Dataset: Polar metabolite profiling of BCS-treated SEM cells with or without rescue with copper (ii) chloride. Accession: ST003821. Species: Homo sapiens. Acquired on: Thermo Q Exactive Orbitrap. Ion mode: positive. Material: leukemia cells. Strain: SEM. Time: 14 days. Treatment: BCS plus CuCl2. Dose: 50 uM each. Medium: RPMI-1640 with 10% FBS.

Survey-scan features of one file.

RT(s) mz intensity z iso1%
192 328.011 6.8e4 - -
192 369.127 6.8e4 - -
194 104.071 6.2e5 - -
194 113.023 5.8e5 - -
194 262.995 3.8e5 - -
194 472.914 1.5e5 - -
194 219.174 1.0e5 - -
194 178.986 7.4e4 - -
194 73.065 7.4e4 - -
194 161.096 7.3e4 - -
194 693.987 7.1e4 - -
194 267.047 6.9e4 - -
194 98.984 6.9e4 - -
194 263.096 6.7e4 - -
195 257.066 2.6e5 - -
195 146.081 2.2e5 - -
195 157.170 1.3e5 - -
195 148.097 1.3e5 - -
195 323.101 1.1e5 - -
195 674.958 9.4e4 - -
195 329.153 8.6e4 - -
195 139.123 7.2e4 - -
197 243.112 7.0e5 - -
197 136.087 2.7e5 - -
197 761.985 1.9e5 - -
197 519.260 1.0e5 - -
197 238.107 9.8e4 - -
197 218.102 8.7e4 - -
197 295.210 8.3e4 - -
197 169.134 7.4e4 - -
197 399.063 7.3e4 - -
198 128.071 3.0e5 - -
198 219.076 1.1e5 - -
198 121.028 1.1e5 - -
198 171.065 9.1e4 - -
198 131.086 8.3e4 - -
198 233.092 7.5e4 - -
198 631.025 7.0e4 - -
198 398.177 6.3e4 - -
200 97.076 7.0e5 - -
200 162.076 4.4e5 - -
200 662.018 3.1e5 1 36
200 140.082 1.6e5 - -
200 403.304 8.9e4 - -
201 910.845 7.1e5 1 41
201 215.102 5.3e5 - -
201 498.879 5.0e5 1 18
201 170.045 4.0e5 - -
201 183.076 3.8e5 - -
201 224.055 1.4e5 - -
201 212.103 1.2e5 - -
201 235.169 1.1e5 - -
201 282.206 1.1e5 - -
201 477.985 8.9e4 - -
203 255.050 5.4e5 - -
203 187.071 4.3e5 - -
203 484.900 2.4e5 - -
203 312.077 2.2e5 - -
203 154.086 1.6e5 - -
203 327.047 1.1e5 - -
203 169.122 8.7e4 - -
203 173.165 8.2e4 - -
203 353.115 7.8e4 - -
204 166.097 5.6e5 - -
204 199.108 2.5e5 - -
204 506.256 2.2e5 - -
204 272.060 1.9e5 - -
204 254.108 1.9e5 - -
204 457.302 1.4e5 - -
204 172.054 1.3e5 - -
204 601.145 1.3e5 - -
204 282.115 1.3e5 - -
204 428.383 1.1e5 - -
204 248.058 1.1e5 - -
204 601.052 1.1e5 - -
204 441.270 1.1e5 - -
204 97.101 1.1e5 - -
204 79.021 1.0e5 - -
204 165.091 8.8e4 - -
204 194.997 7.3e4 - -
206 896.843 2.4e5 - -
206 97.652 1.8e5 - -
206 312.126 1.1e5 - -
206 187.108 1.1e5 - -
206 189.123 9.6e4 - -
206 112.087 9.0e4 - -
207 894.846 5.9e5 - -
207 532.014 5.8e5 1 22
207 207.074 3.4e5 - -
207 906.892 2.9e5 - -
207 448.231 1.9e5 - -
207 250.988 1.8e5 - -
207 121.076 1.5e5 - -
207 131.027 1.4e5 - -
207 240.086 1.2e5 - -
207 161.107 1.2e5 - -
207 142.050 1.1e5 - -
207 228.123 8.6e4 - -
207 289.074 7.9e4 - -
207 537.192 6.3e4 - -
209 347.144 4.5e5 - -
209 722.505 2.3e5 - -
209 185.083 2.1e5 - -
209 600.059 1.8e5 - -
209 900.854 1.7e5 - -
209 269.065 1.4e5 - -
209 169.061 1.2e5 - -
209 223.071 8.8e4 - -
209 353.206 8.0e4 - -
210 111.055 5.6e5 - -
210 153.066 3.0e5 - -
210 877.910 1.9e5 - -
210 139.087 1.8e5 - -
210 186.089 1.8e5 - -
210 315.070 1.6e5 - -
210 238.090 1.6e5 - -
210 120.068 1.5e5 - -
210 354.335 1.4e5 - -
210 158.081 1.3e5 - -
210 326.105 1.3e5 - -
210 175.123 1.2e5 - -
210 139.988 1.2e5 - -
210 124.039 1.0e5 - -
210 124.076 1.0e5 - -
210 298.110 9.3e4 - -
210 172.169 9.0e4 - -
210 226.159 8.5e4 - -
210 502.004 8.1e4 - -
210 229.118 7.5e4 - -
212 905.889 6.0e5 - -
212 225.039 3.0e5 - -
212 283.078 2.9e5 - -
212 502.243 2.6e5 - -
212 895.848 2.2e5 - -
212 245.065 2.1e5 - -
212 254.084 1.6e5 - -
212 259.092 1.6e5 - -
212 134.081 1.4e5 - -
212 481.941 1.3e5 - -
212 199.060 1.1e5 - -
212 214.099 1.1e5 - -
212 171.048 1.0e5 - -
212 198.112 1.0e5 - -
212 815.629 9.4e4 - -
212 197.092 9.1e4 - -
212 195.138 9.0e4 - -
212 75.055 8.7e4 - -
212 116.143 7.8e4 - -
212 186.149 7.5e4 - -
212 252.159 6.8e4 - -
213 599.056 6.9e5 - -
213 523.955 4.8e5 - -
213 474.008 3.1e5 - -
213 480.948 3.0e5 - -
213 907.887 2.1e5 1 48
213 219.097 1.9e5 - -
213 484.253 1.2e5 - -
213 627.925 1.0e5 - -
213 255.170 9.9e4 - -
213 137.096 9.8e4 - -
213 270.115 9.1e4 - -
213 537.078 8.2e4 - -
213 85.028 7.0e4 - -
214 131.034 5.9e5 - -
214 126.055 5.8e5 - -
214 270.315 4.9e5 1 21
214 139.050 4.1e5 - -
214 186.076 3.9e5 - -
214 121.040 3.4e5 - -
214 97.102 1.8e5 - -
214 267.084 1.6e5 - -
214 232.081 1.5e5 - -
214 214.071 1.5e5 - -
214 286.098 1.4e5 - -
214 208.169 1.3e5 - -
214 304.247 1.2e5 - -
214 113.023 1.2e5 - -
214 266.066 1.1e5 - -
214 315.087 1.1e5 - -
214 274.274 8.2e4 - -
214 252.997 8.0e4 - -
214 314.146 8.0e4 - -
216 150.055 4.5e5 - -
216 146.117 3.0e5 - -
216 134.060 2.3e5 - -
216 251.082 2.3e5 - -
216 172.116 2.2e5 - -
216 276.195 1.5e5 - -
216 434.333 1.3e5 - -
216 235.007 1.3e5 - -
216 125.107 1.2e5 - -
216 176.092 1.1e5 - -
216 234.133 9.4e4 - -
216 814.682 9.2e4 - -
216 525.952 8.8e4 - -
217 127.050 2.4e5 - -
217 211.140 2.2e5 - -
217 524.958 1.5e5 - -
217 175.090 1.1e5 - -
217 202.071 1.0e5 - -
